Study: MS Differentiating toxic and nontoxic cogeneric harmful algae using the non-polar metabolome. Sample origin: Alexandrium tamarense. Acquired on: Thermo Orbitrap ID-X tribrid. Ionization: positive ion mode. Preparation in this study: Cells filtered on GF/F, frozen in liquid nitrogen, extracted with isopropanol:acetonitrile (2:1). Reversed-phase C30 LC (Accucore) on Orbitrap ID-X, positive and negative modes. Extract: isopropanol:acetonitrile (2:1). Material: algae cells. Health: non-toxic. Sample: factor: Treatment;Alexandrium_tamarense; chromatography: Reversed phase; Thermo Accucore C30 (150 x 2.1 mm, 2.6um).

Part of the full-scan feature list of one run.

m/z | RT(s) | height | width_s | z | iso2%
1921.192 | 321 | 4.8e5 | 5 | 1 | -
950.687 | 321 | 4.2e5 | 13 | - | -
1572.026 | 322 | 2.6e6 | 3 | 1 | 73
564.535 | 322 | 1.3e6 | 5 | 1 | 9
1012.664 | 322 | 1.2e6 | 2 | - | -
1595.102 | 322 | 9.0e5 | 2 | 1 | 73
1550.044 | 322 | 7.7e5 | 4 | 1 | 74
1638.152 | 322 | 6.1e5 | 3 | 1 | -
1532.034 | 322 | 5.4e5 | 4 | 1 | 69
840.573 | 322 | 4.8e5 | 5 | 1 | -
999.652 | 322 | 4.4e5 | 3 | - | -
788.619 | 322 | 3.8e5 | 4 | 1 | -
590.514 | 322 | 3.7e5 | 4 | - | -
800.617 | 322 | 3.5e5 | 5 | 1 | -
765.543 | 322 | 3.3e5 | 4 | 1 | -
624.506 | 323 | 6.6e5 | 2 | - | -
289.216 | 323 | 5.1e5 | 12 | - | -
546.525 | 323 | 4.6e5 | 4 | - | -
714.521 | 323 | 4.4e5 | 4 | 1 | -
646.541 | 323 | 3.8e5 | 3 | - | -
1637.149 | 323 | 3.3e5 | 4 | - | -
756.635 | 323 | 2.2e6 | 6 | 1 | 11
526.519 | 323 | 2.0e6 | 4 | 1 | 6
685.551 | 323 | 6.5e5 | 3 | 1 | -
1299.047 | 324 | 1.1e6 | 6 | 1 | -
679.470 | 324 | 9.9e5 | 7 | 1 | 11
1569.046 | 324 | 7.9e5 | 6 | - | -
881.542 | 324 | 6.5e5 | 8 | - | -
1834.062 | 324 | 4.6e5 | 5 | 1 | 104
613.624 | 324 | 3.9e5 | 3 | - | -
311.237 | 325 | 5.2e5 | 5 | - | -
385.274 | 325 | 5.1e5 | 7 | - | -
623.504 | 325 | 2.9e6 | 4 | 1 | 12
702.548 | 325 | 4.9e5 | 7 | 1 | -
731.484 | 325 | 4.8e5 | 7 | - | -
1566.039 | 326 | 2.0e6 | 4 | 1 | 90
947.514 | 326 | 1.9e6 | 6 | 1 | 24
1850.058 | 326 | 1.8e6 | 4 | 1 | -
1588.021 | 326 | 1.0e6 | 4 | 1 | 76
632.525 | 326 | 9.7e5 | 6 | - | -
921.538 | 326 | 5.1e5 | 4 | 1 | 24
1301.054 | 326 | 4.4e5 | 4 | - | -
742.635 | 326 | 4.2e5 | 7 | 1 | -
728.619 | 326 | 3.5e5 | 7 | - | -
970.590 | 326 | 5.8e5 | 5 | 1 | 28
173.449 | 326 | 4.6e5 | 6 | - | -
1611.098 | 326 | 4.4e5 | 5 | 1 | 97
1653.144 | 326 | 4.4e5 | 4 | 1 | 73
998.622 | 326 | 4.0e5 | 3 | 1 | -
868.535 | 327 | 1.5e6 | 4 | 1 | 30
779.565 | 327 | 9.7e5 | 6 | 1 | -
881.543 | 327 | 6.2e5 | 3 | - | -
339.289 | 327 | 5.8e5 | 6 | 1 | -
1330.018 | 327 | 1.5e6 | 4 | 1 | 44
939.548 | 327 | 8.2e5 | 7 | 1 | 31
668.533 | 327 | 5.8e5 | 3 | - | -
948.671 | 327 | 5.2e5 | 10 | 1 | -
909.522 | 327 | 4.2e5 | 3 | - | -
633.528 | 327 | 4.1e5 | 6 | - | -
1592.055 | 327 | 3.7e5 | 4 | 1 | 74
649.519 | 327 | 3.7e5 | 4 | - | -
782.593 | 327 | 3.3e5 | 6 | 1 | -
923.553 | 328 | 1.6e6 | 4 | 1 | -
667.530 | 328 | 8.2e5 | 4 | - | -
693.614 | 328 | 5.7e5 | 6 | 1 | -
800.604 | 328 | 5.6e5 | 8 | 1 | -
1054.776 | 328 | 4.0e5 | 4 | 1 | -
711.567 | 328 | 3.8e5 | 4 | 1 | -
452.483 | 328 | 2.7e6 | 6 | 1 | 7
923.517 | 328 | 5.0e5 | 6 | - | -
886.677 | 328 | 4.2e5 | 6 | 1 | 23
945.535 | 328 | 3.6e5 | 4 | 1 | 34
705.486 | 328 | 3.4e5 | 4 | 1 | -
1024.674 | 328 | 3.3e5 | 4 | 1 | -
712.588 | 329 | 3.0e6 | 5 | 1 | 12
719.630 | 329 | 1.2e6 | 5 | 1 | -
1356.034 | 329 | 4.6e5 | 3 | 1 | 43
690.687 | 330 | 3.8e5 | 3 | 1 | -
589.567 | 330 | 3.6e5 | 4 | 1 | -
539.587 | 330 | 3.4e5 | 9 | 1 | -
914.708 | 330 | 3.4e5 | 4 | 1 | -
956.755 | 330 | 6.3e5 | 4 | 1 | 22
1013.727 | 330 | 3.2e5 | 3 | 1 | -
815.559 | 331 | 3.1e6 | 6 | 1 | 18
838.634 | 331 | 2.7e6 | 5 | 1 | 19
889.511 | 331 | 4.1e5 | 5 | 1 | -
1082.802 | 331 | 3.7e5 | 5 | 1 | 28
764.574 | 331 | 3.4e5 | 17 | 1 | -
478.389 | 331 | 1.8e6 | 11 | 1 | 5
638.514 | 331 | 1.4e6 | 4 | 1 | 10
416.373 | 331 | 4.8e5 | 11 | 1 | -
750.559 | 331 | 4.3e5 | 11 | - | -
615.438 | 332 | 1.8e6 | 5 | 1 | 9
492.405 | 332 | 8.3e5 | 11 | - | -
478.498 | 333 | 5.5e5 | 4 | 1 | -
733.609 | 334 | 3.5e5 | 5 | - | -
413.266 | 335 | 9.3e5 | 8 | 1 | -
924.556 | 335 | 3.4e5 | 6 | 1 | -
945.535 | 335 | 3.4e5 | 5 | 1 | 19
436.342 | 336 | 1.3e6 | 11 | - | -
393.298 | 336 | 3.7e5 | 9 | 1 | -
563.465 | 337 | 2.3e6 | 3 | 1 | 5
1103.940 | 337 | 1.8e6 | 3 | 1 | 32
569.617 | 337 | 5.5e5 | 2 | - | -
558.509 | 337 | 7.7e5 | 4 | 1 | -
523.472 | 337 | 3.6e5 | 3 | - | -
1471.154 | 338 | 8.3e5 | 3 | 1 | 45
1129.955 | 339 | 8.7e5 | 4 | 1 | 37
1816.387 | 339 | 9.2e5 | 3 | 1 | 79
931.180 | 339 | 5.1e5 | 3 | 1 | -
1497.170 | 340 | 1.0e6 | 4 | 1 | 49
998.666 | 340 | 9.7e5 | 6 | 1 | 25
916.536 | 340 | 3.8e5 | 4 | - | -
900.960 | 340 | 3.6e5 | 4 | - | -
1095.732 | 340 | 3.3e5 | 4 | - | -
940.724 | 340 | 3.2e5 | 4 | 1 | -
926.572 | 341 | 8.6e5 | 12 | 1 | 17
1042.791 | 341 | 4.2e5 | 5 | 1 | -
963.014 | 341 | 3.9e5 | 5 | - | -
906.682 | 341 | 3.9e5 | 5 | 1 | -
1066.654 | 341 | 3.6e5 | 7 | 1 | -
549.488 | 341 | 6.0e5 | 6 | 1 | -
173.448 | 341 | 5.7e5 | 5 | - | -
1326.866 | 341 | 3.6e5 | 4 | 1 | -
879.600 | 341 | 3.5e5 | 4 | - | -
1226.834 | 341 | 3.3e5 | 4 | 1 | -
943.569 | 341 | 3.3e5 | 3 | - | -
589.480 | 342 | 3.0e6 | 6 | 1 | 7
1155.971 | 342 | 1.7e6 | 4 | 1 | 36
832.606 | 342 | 1.3e6 | 3 | 1 | -
673.588 | 342 | 1.2e6 | 4 | 1 | -
526.567 | 342 | 9.7e5 | 7 | 1 | -
503.491 | 342 | 6.9e5 | 4 | 1 | -
928.723 | 342 | 6.6e5 | 6 | 1 | -
173.449 | 342 | 5.1e5 | 3 | - | -
1094.729 | 342 | 4.4e5 | 4 | - | -
594.630 | 342 | 6.9e5 | 4 | 1 | -
962.011 | 342 | 6.6e5 | 4 | - | -
635.544 | 342 | 6.5e5 | 5 | - | -
718.646 | 342 | 4.0e5 | 3 | - | -
871.787 | 342 | 3.7e5 | 7 | 1 | -
925.568 | 342 | 3.5e5 | 4 | - | -
1069.982 | 342 | 3.5e5 | 5 | 1 | -
760.693 | 342 | 3.4e5 | 4 | - | -
715.527 | 343 | 2.1e6 | 4 | 1 | 14
507.525 | 343 | 1.7e6 | 4 | 1 | -
738.603 | 343 | 7.2e5 | 5 | 1 | -
695.570 | 343 | 6.6e5 | 4 | 1 | -
608.645 | 343 | 5.5e5 | 4 | 1 | -
665.533 | 343 | 5.2e5 | 4 | 1 | -
921.537 | 343 | 4.8e5 | 4 | 1 | -
662.563 | 343 | 4.4e5 | 5 | - | -
525.547 | 343 | 3.7e5 | 7 | - | -
639.496 | 343 | 5.0e5 | 4 | 1 | -
755.591 | 344 | 2.2e6 | 4 | 1 | 13
634.541 | 344 | 1.4e6 | 6 | - | -
665.512 | 344 | 1.3e6 | 4 | 1 | 12
988.724 | 344 | 9.1e5 | 5 | 1 | -
1058.802 | 344 | 9.1e5 | 4 | 1 | 27
1420.050 | 344 | 8.5e5 | 4 | 1 | 72
1072.817 | 344 | 5.3e5 | 4 | 1 | 35
1847.238 | 344 | 5.0e5 | 4 | 1 | -
1016.755 | 344 | 4.8e5 | 4 | 1 | -
688.588 | 344 | 4.4e5 | 4 | 1 | -
1507.155 | 344 | 3.8e5 | 3 | 1 | 65
849.517 | 344 | 2.7e6 | 4 | 1 | 15
778.667 | 344 | 1.2e6 | 4 | 1 | 12
936.622 | 344 | 6.6e5 | 4 | 1 | 34
834.730 | 344 | 5.6e5 | 6 | 1 | -
733.609 | 345 | 2.9e6 | 4 | 1 | 11
820.714 | 345 | 8.8e5 | 4 | 1 | 21
950.636 | 345 | 5.1e5 | 3 | 1 | -
1029.654 | 346 | 7.0e5 | 6 | 1 | -
1029.518 | 346 | 4.5e5 | 6 | - | -
584.561 | 346 | 3.3e5 | 4 | 1 | -
1878.088 | 347 | 2.0e6 | 4 | 1 | -
766.577 | 347 | 9.7e5 | 7 | 1 | -
1877.081 | 347 | 4.5e5 | 3 | - | -
1965.194 | 347 | 4.1e5 | 4 | 1 | -
686.572 | 347 | 4.7e5 | 5 | 1 | -
1900.071 | 347 | 3.8e5 | 4 | 1 | -
1038.739 | 348 | 1.8e6 | 4 | 1 | 24
1108.817 | 348 | 1.7e6 | 4 | 1 | 32
1122.833 | 348 | 1.2e6 | 4 | 1 | 34
1066.770 | 348 | 8.1e5 | 4 | 1 | 33
1043.695 | 348 | 3.7e5 | 4 | 1 | 29
548.540 | 349 | 9.0e5 | 5 | 1 | 9
566.551 | 349 | 2.8e6 | 5 | 1 | 9
588.533 | 349 | 9.7e5 | 4 | 1 | 6
653.656 | 349 | 4.1e5 | 5 | 1 | -
806.591 | 350 | 6.7e5 | 5 | 1 | 12
644.561 | 351 | 4.0e5 | 5 | 1 | -
1012.637 | 351 | 3.2e5 | 4 | 1 | -
763.759 | 352 | 8.1e5 | 7 | 1 | 14
568.530 | 352 | 7.0e5 | 5 | 1 | 8
545.454 | 352 | 3.7e5 | 5 | 1 | -
540.499 | 352 | 3.6e5 | 6 | 1 | -
984.606 | 352 | 1.2e6 | 4 | 1 | 18
1208.003 | 352 | 8.4e5 | 4 | 1 | 36
523.472 | 352 | 6.3e5 | 5 | 1 | -
